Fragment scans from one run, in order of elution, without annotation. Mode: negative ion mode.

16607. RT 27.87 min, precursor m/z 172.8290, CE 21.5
    59.0121 -- 60
    111.0802 -- 404
    112.9843 -- 75
    125.8824 -- 27
    125.9889 -- 24
    127.1117 -- 42
    129.0543 -- 27
    129.0912 -- 60
    129.8777 -- 44
    131.0375 -- 28
    155.0687 -- 25
    161.1911 -- 27
    172.8297 -- 1000

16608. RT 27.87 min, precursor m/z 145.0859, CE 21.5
    71.0499 -- 23
    71.0562 -- 53
    71.0597 -- 35
    83.0488 -- 123
    99.0801 -- 75
    99.9243 -- 50
    100.9322 -- 436
    101.0594 -- 166
    101.9322 -- 23
    115.9194 -- 1000
    116.9194 -- 99
    116.9269 -- 38
    145.0858 -- 100

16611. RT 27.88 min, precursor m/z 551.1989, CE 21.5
    68.9942 -- 104
    112.9842 -- 1000

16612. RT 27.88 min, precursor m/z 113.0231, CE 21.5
    68.9943 -- 1000

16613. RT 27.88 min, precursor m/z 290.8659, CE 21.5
    70.9985 -- 53
    112.9839 -- 48
    164.8880 -- 100
    258.8758 -- 1000
    290.8670 -- 23

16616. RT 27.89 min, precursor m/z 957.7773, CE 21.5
    121.8310 -- 513
    172.1297 -- 499
    172.9407 -- 519
    223.8313 -- 456
    237.2396 -- 484
    353.3426 -- 1000
    826.1575 -- 567

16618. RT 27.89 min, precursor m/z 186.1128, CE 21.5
    57.9741 -- 60
    97.0645 -- 28
    125.0960 -- 646
    139.8888 -- 44
    141.9036 -- 50
    142.8968 -- 220
    158.8920 -- 317
    168.0376 -- 27
    180.2096 -- 29
    186.1127 -- 1000

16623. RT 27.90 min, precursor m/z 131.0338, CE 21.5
    66.8912 -- 114
    72.9405 -- 107
    85.0645 -- 357
    87.0436 -- 1000
    99.9244 -- 367
    113.9249 -- 536
    131.0339 -- 402

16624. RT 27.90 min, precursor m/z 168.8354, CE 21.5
    66.0001 -- 33
    71.0487 -- 109
    71.0523 -- 29
    71.0562 -- 90
    71.0595 -- 69
    97.0647 -- 55
    125.0595 -- 117
    125.0958 -- 647
    134.8644 -- 39
    168.8353 -- 1000

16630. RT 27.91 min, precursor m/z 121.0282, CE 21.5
    61.0860 -- 24
    94.0284 -- 39
    115.0566 -- 29
    121.0282 -- 1000

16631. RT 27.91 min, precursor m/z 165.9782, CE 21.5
    76.0856 -- 16
    165.9781 -- 1000

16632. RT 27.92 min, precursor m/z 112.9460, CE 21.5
    68.9942 -- 1000

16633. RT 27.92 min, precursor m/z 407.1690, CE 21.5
    68.9941 -- 52
    93.9630 -- 35
    112.9843 -- 1000
    382.9928 -- 44
    393.8033 -- 40

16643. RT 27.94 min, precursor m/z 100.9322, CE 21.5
    99.9244 -- 381
    100.9019 -- 16
    100.9246 -- 553
    100.9322 -- 1000
    100.9446 -- 250
    100.9665 -- 41

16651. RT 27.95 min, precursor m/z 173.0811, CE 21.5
    52.0722 -- 31
    57.0331 -- 31
    59.0125 -- 67
    99.9245 -- 43
    111.0803 -- 519
    112.9844 -- 68
    116.9272 -- 44
    127.1115 -- 67
    128.8797 -- 78
    129.0546 -- 48
    129.0909 -- 46
    129.8779 -- 235
    147.1855 -- 31
    147.8281 -- 30
    155.0980 -- 32
    156.8940 -- 37
    173.0810 -- 1000

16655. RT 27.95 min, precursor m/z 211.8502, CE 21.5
    70.9446 -- 127
    118.9230 -- 198
    167.1068 -- 33
    170.0703 -- 23
    179.8584 -- 1000
    180.8584 -- 523
    211.8482 -- 146

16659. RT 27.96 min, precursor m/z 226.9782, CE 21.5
    68.9942 -- 79
    112.9843 -- 1000

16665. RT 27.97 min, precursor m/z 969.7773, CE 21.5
    195.2322 -- 322
    279.2564 -- 350
    341.8242 -- 315
    367.3581 -- 1000
    624.5915 -- 318
    702.7944 -- 333

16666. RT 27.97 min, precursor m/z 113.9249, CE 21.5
    57.0331 -- 33
    59.0486 -- 37
    68.9943 -- 1000
    69.9976 -- 789
    97.9300 -- 28
    113.9250 -- 268

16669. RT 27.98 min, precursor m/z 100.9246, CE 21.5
    71.0364 -- 129
    100.9245 -- 1000

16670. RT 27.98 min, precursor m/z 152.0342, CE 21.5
    78.9576 -- 27
    109.0276 -- 36
    120.8952 -- 56
    122.0359 -- 83
    125.0233 -- 27
    152.0342 -- 1000

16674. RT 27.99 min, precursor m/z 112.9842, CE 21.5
    68.9943 -- 1000
    112.9843 -- 92

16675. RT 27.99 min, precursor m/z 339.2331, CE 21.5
    163.1116 -- 37
    339.2330 -- 1000

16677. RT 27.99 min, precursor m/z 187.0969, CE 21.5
    57.9743 -- 20
    59.0124 -- 38
    70.0523 -- 172
    83.0027 -- 16
    89.0989 -- 17
    99.9244 -- 33
    115.9193 -- 32
    116.9271 -- 38
    125.0959 -- 543
    126.0986 -- 29
    142.8970 -- 175
    143.0701 -- 33
    143.8980 -- 241
    158.8921 -- 288
    159.8927 -- 318
    169.0863 -- 23
    187.0970 -- 1000

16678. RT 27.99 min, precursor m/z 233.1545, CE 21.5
    83.0481 -- 12
    87.9684 -- 10
    112.9837 -- 49
    138.9986 -- 109
    158.9303 -- 15
    188.9414 -- 58
    200.8647 -- 15
    200.9381 -- 46
    201.9389 -- 42
    233.1531 -- 1000

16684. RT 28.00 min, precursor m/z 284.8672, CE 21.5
    87.1183 -- 22
    102.0766 -- 22
    112.9843 -- 49
    132.8212 -- 21
    143.9454 -- 25
    158.8892 -- 142
    212.9100 -- 23
    235.1288 -- 25
    252.8770 -- 1000

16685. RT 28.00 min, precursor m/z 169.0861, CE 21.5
    52.9951 -- 41
    71.0485 -- 56
    76.9350 -- 42
    97.0644 -- 90
    125.0599 -- 68
    125.0959 -- 1000
    134.8640 -- 127
    134.8927 -- 60
    169.0862 -- 458

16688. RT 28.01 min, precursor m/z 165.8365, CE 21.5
    71.0547 -- 112
    71.0585 -- 80
    71.0619 -- 30
    72.9557 -- 29
    122.0235 -- 37
    165.8364 -- 1000

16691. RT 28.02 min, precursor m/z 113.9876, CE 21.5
    57.0331 -- 29
    59.0487 -- 43
    68.9942 -- 1000
    69.9976 -- 922
    70.0624 -- 139
    97.9300 -- 56
    113.9875 -- 180

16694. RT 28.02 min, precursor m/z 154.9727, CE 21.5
    58.9899 -- 110
    60.9856 -- 290
    68.9943 -- 188
    112.9843 -- 1000
    154.9727 -- 25

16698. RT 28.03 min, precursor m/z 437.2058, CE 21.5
    55.2469 -- 27
    68.8147 -- 25
    68.9943 -- 89
    70.5816 -- 185
    74.4982 -- 27
    112.9843 -- 1000
    121.5736 -- 25
    190.2566 -- 26
    209.4759 -- 27
    292.8181 -- 35

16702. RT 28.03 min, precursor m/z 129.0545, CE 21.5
    61.9868 -- 269
    85.0281 -- 1000
    101.0234 -- 179
    129.0544 -- 267

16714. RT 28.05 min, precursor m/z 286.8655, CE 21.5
    103.8982 -- 28
    112.9841 -- 84
    160.8878 -- 85
    254.8754 -- 1000
    258.7919 -- 33

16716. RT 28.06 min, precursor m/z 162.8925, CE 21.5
    70.9471 -- 81
    91.0207 -- 20
    91.9332 -- 16
    97.9409 -- 15
    118.9915 -- 87
    119.0494 -- 29
    162.8927 -- 1000

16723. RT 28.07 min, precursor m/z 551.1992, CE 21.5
    68.9942 -- 112
    112.9843 -- 1000

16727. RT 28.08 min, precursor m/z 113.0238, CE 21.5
    68.9943 -- 1000

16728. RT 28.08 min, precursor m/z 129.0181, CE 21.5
    61.9869 -- 248
    85.0280 -- 1000
    99.9245 -- 245
    129.0178 -- 703

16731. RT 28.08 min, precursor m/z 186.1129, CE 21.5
    57.9741 -- 45
    95.1336 -- 25
    100.8618 -- 27
    115.9194 -- 32
    125.0959 -- 548
    139.8886 -- 38
    141.9037 -- 37
    142.8970 -- 237
    158.8921 -- 354
    162.8086 -- 32
    186.1128 -- 1000

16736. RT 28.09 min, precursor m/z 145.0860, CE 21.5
    71.0541 -- 44
    71.0578 -- 29
    83.0488 -- 113
    99.0802 -- 53
    99.9243 -- 72
    100.9322 -- 405
    101.0595 -- 140
    101.9324 -- 41
    115.9194 -- 1000
    116.9196 -- 97
    116.9274 -- 39
    145.0860 -- 107

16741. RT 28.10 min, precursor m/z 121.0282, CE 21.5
    94.0285 -- 42
    121.0282 -- 1000

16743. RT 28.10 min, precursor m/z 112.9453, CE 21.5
    68.9943 -- 1000

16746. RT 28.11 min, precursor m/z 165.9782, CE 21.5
    150.0096 -- 19
    165.9782 -- 1000

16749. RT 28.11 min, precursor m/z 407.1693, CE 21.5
    68.9943 -- 82
    112.9842 -- 1000

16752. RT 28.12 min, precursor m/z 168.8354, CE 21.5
    71.0485 -- 61
    71.0542 -- 106
    71.0581 -- 68
    71.0615 -- 42
    97.0643 -- 66
    125.0596 -- 63
    125.0959 -- 592
    134.8647 -- 44
    168.8353 -- 1000

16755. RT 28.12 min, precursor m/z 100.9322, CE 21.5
    99.9244 -- 377
    100.8944 -- 12
    100.9014 -- 16
    100.9246 -- 533
    100.9322 -- 1000
    100.9444 -- 223
    100.9664 -- 31
    101.0232 -- 19
    101.0593 -- 17

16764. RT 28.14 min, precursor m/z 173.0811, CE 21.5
    59.0122 -- 77
    69.9232 -- 65
    69.9273 -- 279
    94.1187 -- 31
    102.0361 -- 34
    111.0802 -- 447
    112.9844 -- 95
    115.9191 -- 33
    127.1110 -- 41
    128.8799 -- 48
    129.0909 -- 75
    129.8781 -- 322
    154.9466 -- 39
    173.0810 -- 1000

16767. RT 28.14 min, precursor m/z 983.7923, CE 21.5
    82.9366 -- 775
    430.4499 -- 878
    434.1562 -- 836
    562.8299 -- 1000
    718.8596 -- 949

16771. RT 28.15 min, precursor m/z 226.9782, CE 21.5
    68.9943 -- 83
    112.9843 -- 1000

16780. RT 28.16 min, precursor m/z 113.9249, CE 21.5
    57.0330 -- 22
    59.0487 -- 29
    68.9942 -- 1000
    69.9976 -- 809
    97.9297 -- 40
    113.9250 -- 267

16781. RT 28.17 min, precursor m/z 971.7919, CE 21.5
    71.0666 -- 322
    97.9499 -- 336
    112.9427 -- 342
    116.0147 -- 371
    157.0978 -- 305
    173.9705 -- 359
    230.9314 -- 436
    367.3576 -- 1000
    368.1316 -- 400
    565.8940 -- 413

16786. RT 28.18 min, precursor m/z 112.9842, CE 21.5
    59.0488 -- 21
    68.9943 -- 1000
    112.9843 -- 87

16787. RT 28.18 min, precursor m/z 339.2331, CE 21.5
    163.1115 -- 35
    339.2330 -- 1000

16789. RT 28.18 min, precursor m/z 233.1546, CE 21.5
    68.9936 -- 11
    83.0484 -- 13
    112.9835 -- 45
    138.9987 -- 135
    139.8930 -- 12
    144.9502 -- 25
    158.8829 -- 16
    158.9288 -- 11
    188.9416 -- 67
    200.8639 -- 27
    200.9376 -- 47
    201.8638 -- 25
    201.9383 -- 54
    233.1528 -- 1000

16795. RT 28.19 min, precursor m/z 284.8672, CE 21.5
    112.9841 -- 62
    158.8896 -- 103
    252.8770 -- 1000
    252.9037 -- 44
    284.8661 -- 40

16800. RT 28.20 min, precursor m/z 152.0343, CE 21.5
    71.0536 -- 72
    71.0574 -- 67
    71.0605 -- 33
    108.0447 -- 29
    112.9849 -- 34
    122.0354 -- 47
    152.0342 -- 1000

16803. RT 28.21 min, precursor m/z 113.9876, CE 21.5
    57.0330 -- 35
    59.0486 -- 52
    68.9943 -- 1000
    69.9976 -- 864
    97.9300 -- 45
    113.9877 -- 156

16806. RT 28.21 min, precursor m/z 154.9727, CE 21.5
    58.9899 -- 106
    60.9856 -- 271
    68.9942 -- 182
    112.9842 -- 1000
    154.9728 -- 32

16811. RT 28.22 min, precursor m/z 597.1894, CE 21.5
    87.0344 -- 36
    100.9323 -- 189
    112.9841 -- 182
    115.9194 -- 534
    158.9744 -- 1000
    225.8906 -- 37
    352.6770 -- 39
    370.7724 -- 42

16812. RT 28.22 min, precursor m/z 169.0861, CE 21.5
    71.0486 -- 69
    97.0644 -- 137
    123.0805 -- 43
    125.0600 -- 76
    125.0959 -- 1000
    126.0997 -- 50
    134.8646 -- 119
    169.0860 -- 440

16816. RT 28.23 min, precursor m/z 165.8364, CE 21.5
    71.0525 -- 102
    71.0574 -- 81
    71.0607 -- 60
    93.0521 -- 30
    104.8526 -- 38
    122.0233 -- 55
    122.0595 -- 46
    149.0072 -- 37
    156.8701 -- 31
    165.8365 -- 1000

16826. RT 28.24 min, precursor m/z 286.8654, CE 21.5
    112.9842 -- 97
    160.8878 -- 83
    239.1201 -- 29
    254.8752 -- 1000
    254.9020 -- 35
    255.8770 -- 35
    255.9444 -- 28
    258.7721 -- 25
    286.8647 -- 35

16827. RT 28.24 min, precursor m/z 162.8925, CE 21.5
    118.9240 -- 19
    118.9916 -- 71
    119.0131 -- 21
    119.0492 -- 47
    162.8927 -- 1000

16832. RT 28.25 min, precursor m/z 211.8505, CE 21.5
    71.0546 -- 61
    71.0585 -- 40
    118.9229 -- 159
    167.1068 -- 38
    179.8584 -- 1000
    180.8585 -- 501
    211.8487 -- 145

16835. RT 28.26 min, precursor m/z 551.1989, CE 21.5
    68.9942 -- 100
    112.9842 -- 1000

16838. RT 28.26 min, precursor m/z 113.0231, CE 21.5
    68.9943 -- 1000

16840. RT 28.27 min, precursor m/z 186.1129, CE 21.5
    57.9741 -- 40
    115.0274 -- 24
    115.9195 -- 30
    125.0959 -- 478
    127.8874 -- 36
    139.8881 -- 45
    141.9035 -- 52
    142.8968 -- 205
    158.8919 -- 336
    186.1127 -- 1000

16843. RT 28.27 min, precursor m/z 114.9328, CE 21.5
    59.0485 -- 31
    60.0439 -- 30
    68.9943 -- 949
    69.9974 -- 40
    71.0126 -- 53
    97.9299 -- 126
    99.9243 -- 548
    114.9327 -- 1000

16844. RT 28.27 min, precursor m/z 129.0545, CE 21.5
    61.9867 -- 385
    85.0280 -- 1000
    99.9244 -- 370
    129.0545 -- 221

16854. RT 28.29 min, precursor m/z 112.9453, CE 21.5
    68.9943 -- 1000

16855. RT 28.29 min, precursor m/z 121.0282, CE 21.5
    94.0284 -- 31
    121.0282 -- 1000

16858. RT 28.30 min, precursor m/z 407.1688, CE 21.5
    68.9943 -- 81
    111.8775 -- 43
    112.9843 -- 1000
    145.0083 -- 38
    155.0439 -- 43
    155.0585 -- 44
    387.0409 -- 50

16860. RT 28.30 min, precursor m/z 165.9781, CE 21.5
    57.0544 -- 14
    70.0838 -- 40
    70.0879 -- 128
    122.0236 -- 19
    161.1751 -- 18
    165.9781 -- 1000

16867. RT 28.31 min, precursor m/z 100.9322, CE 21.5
    57.0329 -- 19
    83.9289 -- 13
    88.0537 -- 11
    100.9321 -- 1000

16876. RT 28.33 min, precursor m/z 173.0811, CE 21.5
    59.0123 -- 68
    78.9527 -- 36
    85.8735 -- 29
    99.9244 -- 65
    111.0803 -- 481
    112.9843 -- 90
    115.9186 -- 38
    125.1614 -- 28
    127.1112 -- 41
    127.9742 -- 26
    128.8805 -- 44
    129.0542 -- 37
    129.0908 -- 50
    129.8778 -- 194
    130.0436 -- 28
    151.8654 -- 31
    173.0811 -- 1000

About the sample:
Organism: Solanum lycopersicum
Acquired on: Thermo Q Exactive Plus Orbitrap
Sample: strain: Moneymaker; extract: isopropanol/chloroform/methanol lipid extraction; material: roots; method: C30 reversed phase, negative mode; treatment: control (no waterlogging); chromatography: Reversed phase; Thermo Accucore C30 (150 x 2.1mm,2.6um)
Project: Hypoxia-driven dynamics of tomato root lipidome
